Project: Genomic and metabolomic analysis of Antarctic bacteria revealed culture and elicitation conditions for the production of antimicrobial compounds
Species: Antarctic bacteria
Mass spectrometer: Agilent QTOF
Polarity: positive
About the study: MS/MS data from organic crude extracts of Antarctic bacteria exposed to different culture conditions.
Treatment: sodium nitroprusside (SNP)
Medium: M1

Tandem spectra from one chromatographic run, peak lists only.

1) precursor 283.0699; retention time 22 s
Product m/z: 283.072; 219.073; 220.071; 201.057; 192.055; 257.134; 239.033; 251.148
Abundance: 100; 20; 2; 1; 1; 1; 1; 1

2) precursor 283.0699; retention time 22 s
Product m/z: 219.072; 283.069; 110.070; 192.048; 220.072; 268.104; 209.020; 239.002; 55.016; 241.031; 81.030; 242.068; 98.984; 191.082; 212.115; 166.069; 249.074; 221.073; 136.058; 175.109; 240.038; 167.071; 94.026; 121.039; 213.124; 211.022; 221.145; 55.051
Abundance: 100; 87; 25; 23; 20; 20; 17; 13; 8; 8; 6; 6; 6; 6; 6; 6; 5; 5; 5; 5; 5; 5; 5; 4; 4; 4; 4; 4

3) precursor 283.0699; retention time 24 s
Product m/z: 219.077; 110.072; 212.123; 83.059; 193.027; 166.061; 257.142; 268.100; 120.083; 109.060; 241.034; 208.997; 268.050; 210.014; 224.118; 239.011; 228.108; 220.090; 73.010; 239.032; 112.057; 209.018; 240.108; 144.982; 266.105; 265.017; 192.056; 267.140
Abundance: 100; 76; 71; 61; 53; 49; 38; 36; 32; 29; 28; 22; 21; 20; 19; 19; 17; 15; 13; 13; 12; 12; 11; 11; 10; 9; 9; 9

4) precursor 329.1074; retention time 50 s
Product m/z: 329.108; 123.075; 110.069; 139.101; 250.137; 167.087; 167.098; 221.145; 222.153; 122.069; 223.103; 249.051; 283.084; 252.012; 223.160; 249.131; 137.079; 282.114; 193.122; 182.072; 191.124; 254.111; 127.075; 251.086
Abundance: 100; 3; 3; 2; 2; 1; 1; 1; 1; 1; 1; 1; 1; 1; 1; 1; 1; 1; 1; 1; 1; 1; 1; 1

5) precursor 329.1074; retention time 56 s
Product m/z: 167.067; 122.050; 124.068; 170.051; 123.058; 253.083; 110.055; 81.027; 222.127; 137.060; 134.050; 250.119; 223.074; 128.053
Abundance: 100; 88; 85; 77; 52; 42; 30; 21; 21; 19; 18; 18; 17; 16

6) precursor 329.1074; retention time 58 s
Product m/z: 329.105; 124.083; 137.075; 250.148; 167.095; 110.067; 217.089; 282.104; 123.075; 220.124; 134.053; 139.100; 280.117; 222.154; 122.071; 264.103; 311.097; 170.073; 285.023; 301.147; 59.057
Abundance: 100; 4; 3; 3; 3; 2; 2; 2; 2; 2; 2; 2; 1; 1; 1; 1; 1; 1; 1; 1; 1

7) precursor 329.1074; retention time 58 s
Product m/z: 123.078; 124.084; 329.107; 122.067; 167.088; 110.070; 62.978; 138.079; 253.113; 201.114; 115.017; 311.129; 139.097; 170.069; 301.117; 137.075; 219.112; 232.123; 178.116; 283.081; 249.132; 163.080; 188.106; 171.080; 235.110; 132.047; 251.112; 221.145
Abundance: 100; 88; 79; 68; 66; 50; 29; 28; 27; 25; 25; 23; 22; 21; 20; 20; 19; 19; 17; 17; 17; 14; 12; 12; 12; 11; 11; 11

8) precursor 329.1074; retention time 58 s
Product m/z: 123.077; 110.068; 81.041; 122.069; 69.043; 82.052; 137.078; 55.040; 144.044; 124.085; 223.102; 85.060; 70.038; 162.072; 154.072; 100.974; 126.944; 107.057; 198.003; 175.098; 109.059; 138.081; 174.103; 136.061; 70.061; 180.035; 203.046; 125.084
Abundance: 100; 65; 39; 28; 23; 19; 18; 18; 17; 16; 13; 12; 12; 11; 9; 8; 8; 7; 7; 6; 6; 6; 6; 6; 6; 5; 5; 5

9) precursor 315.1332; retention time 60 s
Product m/z: 240.959; 269.785; 241.024; 222.943; 270.960; 297.094; 206.018; 195.018; 297.138; 283.050; 218.082; 201.954; 106.969; 185.039; 190.967; 151.971; 267.079
Abundance: 100; 89; 64; 53; 53; 52; 45; 43; 39; 35; 33; 32; 24; 21; 17; 11; 5

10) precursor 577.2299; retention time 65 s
Product m/z: 319.039; 527.297; 491.947; 162.877; 574.019; 196.056; 575.002
Abundance: 100; 48; 45; 39; 33; 26; 20

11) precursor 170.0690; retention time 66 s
Product m/z: 86.029; 98.016; 136.079; 69.029; 85.017; 58.036; 68.021; 113.002; 80.019; 155.044; 144.008; 126.009; 143.055; 152.034
Abundance: 100; 68; 50; 42; 42; 40; 31; 28; 25; 24; 16; 14; 12; 6

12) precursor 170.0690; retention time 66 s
Product m/z: 68.022; 55.029; 69.029; 116.025; 128.028; 115.020; 58.038; 89.007; 155.031; 86.029; 142.027; 71.032; 96.052; 87.032; 110.026; 59.039; 109.013; 77.007; 97.011; 96.002; 157.038; 54.994; 56.914; 109.053
Abundance: 100; 49; 39; 37; 35; 30; 29; 24; 22; 19; 17; 16; 15; 14; 12; 12; 12; 12; 11; 10; 10; 9; 4; 3

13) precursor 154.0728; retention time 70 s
Product m/z: 154.071; 70.063; 138.126; 127.085; 113.069; 112.027; 126.076; 137.067; 126.037; 57.017; 96.044; 87.097; 72.067; 110.057; 138.070; 114.072; 82.063; 82.073
Abundance: 100; 53; 10; 6; 6; 5; 4; 3; 2; 2; 2; 2; 1; 1; 1; 1; 1; 1

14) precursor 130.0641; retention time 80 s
Product m/z: 77.028; 103.043; 128.036; 51.014; 78.034; 104.037; 59.062; 116.969; 74.019; 106.051; 73.016; 60.070; 57.923; 58.059
Abundance: 100; 82; 36; 10; 9; 9; 9; 8; 6; 6; 6; 4; 3; 3

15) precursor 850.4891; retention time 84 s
Product m/z: 850.500; 152.149; 469.415; 447.539; 822.924; 404.836; 847.089; 847.176; 218.040; 808.102; 738.664; 847.299; 684.633; 847.395; 848.472
Abundance: 100; 2; 1; 1; 1; 1; 1; 1; 1; 1; 1; 1; 1; 1; 1

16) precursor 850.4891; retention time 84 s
Product m/z: 850.494; 487.406; 75.102; 482.488; 847.113; 477.434; 848.321; 282.010; 845.152; 379.087; 848.755; 847.283; 724.132
Abundance: 100; 1; 1; 1; 1; 1; 1; 1; 1; 1; 1; 1; 1

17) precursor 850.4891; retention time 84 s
Product m/z: 850.496; 169.048; 107.085; 704.440; 690.346; 700.920; 708.983; 145.100; 845.946; 441.160; 448.028; 848.382; 706.061; 160.041; 847.304
Abundance: 100; 3; 1; 1; 1; 1; 1; 1; 1; 1; 1; 1; 1; 1; 1

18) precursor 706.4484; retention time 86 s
Product m/z: 706.454; 98.092
Abundance: 100; 1

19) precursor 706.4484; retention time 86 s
Product m/z: 706.454; 98.094
Abundance: 100; 1

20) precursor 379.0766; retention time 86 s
Product m/z: 379.077; 299.106; 170.047; 139.082; 343.206
Abundance: 100; 9; 4; 3; 1

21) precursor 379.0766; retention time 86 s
Product m/z: 171.056; 379.081; 332.083; 253.109; 196.101; 333.084; 139.080; 334.178; 299.100; 70.061; 147.056; 170.051; 354.074; 141.032; 172.043; 172.142; 221.130; 268.111; 309.080; 353.129; 365.147; 137.069; 267.142; 121.064; 361.068; 173.051; 230.057; 172.186
Abundance: 100; 64; 37; 22; 20; 18; 17; 14; 12; 11; 10; 9; 8; 7; 7; 6; 6; 6; 6; 6; 5; 5; 5; 5; 4; 4; 4; 4

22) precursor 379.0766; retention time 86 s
Product m/z: 196.092; 171.057; 139.085; 253.105; 267.135; 197.096; 227.039; 170.050; 153.048; 152.060; 137.074; 125.066; 181.069; 267.165; 268.127; 103.053; 279.009; 127.007; 70.066; 244.092; 239.033; 179.080; 301.107; 230.115
Abundance: 100; 92; 44; 33; 28; 21; 18; 17; 15; 14; 14; 12; 11; 10; 10; 10; 9; 7; 7; 6; 6; 6; 3; 3

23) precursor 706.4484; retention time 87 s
Product m/z: 706.453; 479.703
Abundance: 100; 1

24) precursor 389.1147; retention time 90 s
Product m/z: 238.065; 307.090; 329.110; 305.114; 387.115; 360.005; 139.050; 304.754; 387.306; 310.128
Abundance: 100; 76; 66; 49; 48; 42; 42; 40; 26; 26

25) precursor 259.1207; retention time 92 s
Product m/z: 259.119; 58.063; 233.129; 181.076; 86.093; 233.155; 120.079; 121.078; 189.061; 231.033; 90.038; 95.079; 68.047; 184.100; 174.121; 189.107; 244.124; 191.066; 228.123; 173.968; 229.084; 155.061; 164.070; 190.979; 142.070; 256.100; 59.987; 203.098
Abundance: 100; 9; 4; 4; 3; 3; 3; 3; 2; 2; 2; 2; 1; 1; 1; 1; 1; 1; 1; 1; 1; 1; 1; 1; 1; 1; 1; 1

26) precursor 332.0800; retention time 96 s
Product m/z: 91.055; 79.048; 164.088; 106.070; 113.054; 176.010; 105.066; 176.111; 152.998; 218.179; 253.090; 244.116; 134.100; 166.906; 146.055; 151.952; 187.120; 144.043; 194.057; 230.099; 121.082; 83.044; 258.084; 179.022; 138.052; 148.081; 120.079; 93.057
Abundance: 100; 81; 70; 68; 67; 67; 65; 53; 50; 49; 45; 43; 39; 38; 37; 35; 35; 35; 31; 27; 27; 26; 25; 24; 23; 22; 22; 21

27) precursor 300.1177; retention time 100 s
Product m/z: 300.115; 174.090; 105.017; 179.063; 285.139; 124.077; 135.096; 130.057; 274.132; 174.117; 199.144; 241.122; 282.125; 267.857
Abundance: 100; 10; 7; 4; 4; 4; 4; 3; 3; 3; 2; 2; 1; 1

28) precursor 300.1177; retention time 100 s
Product m/z: 81.028; 204.104; 107.085; 273.117; 202.128; 179.029; 112.026; 186.080; 284.170; 68.044; 285.196; 106.997; 138.116; 169.076; 245.124; 135.084; 174.049; 212.144; 172.050; 241.220; 192.173; 284.111; 229.121; 190.106; 266.082; 210.199
Abundance: 100; 77; 65; 64; 61; 59; 53; 50; 46; 46; 45; 44; 42; 34; 33; 26; 24; 22; 19; 19; 17; 13; 13; 12; 9; 6

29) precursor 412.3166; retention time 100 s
Product m/z: 412.314; 172.128; 138.063; 87.037; 262.179; 340.158; 173.130; 232.193; 340.179; 86.092; 225.124; 247.177; 341.194; 197.124; 351.216; 380.883; 213.920; 172.820; 396.313; 388.928
Abundance: 100; 14; 4; 2; 2; 1; 1; 1; 1; 1; 1; 1; 1; 1; 1; 1; 1; 1; 1; 1

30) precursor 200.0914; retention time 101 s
Product m/z: 160.064; 121.060; 159.068; 173.088; 171.067; 59.071; 82.061; 95.082; 134.053; 158.104; 159.115; 158.057; 183.067; 184.073; 162.069; 147.071; 105.066; 81.050; 108.043; 57.068; 80.048; 161.065; 72.077; 117.039; 73.026; 145.096
Abundance: 100; 80; 78; 76; 61; 52; 48; 48; 39; 37; 34; 31; 31; 28; 27; 27; 25; 25; 24; 21; 21; 19; 18; 12; 8; 5
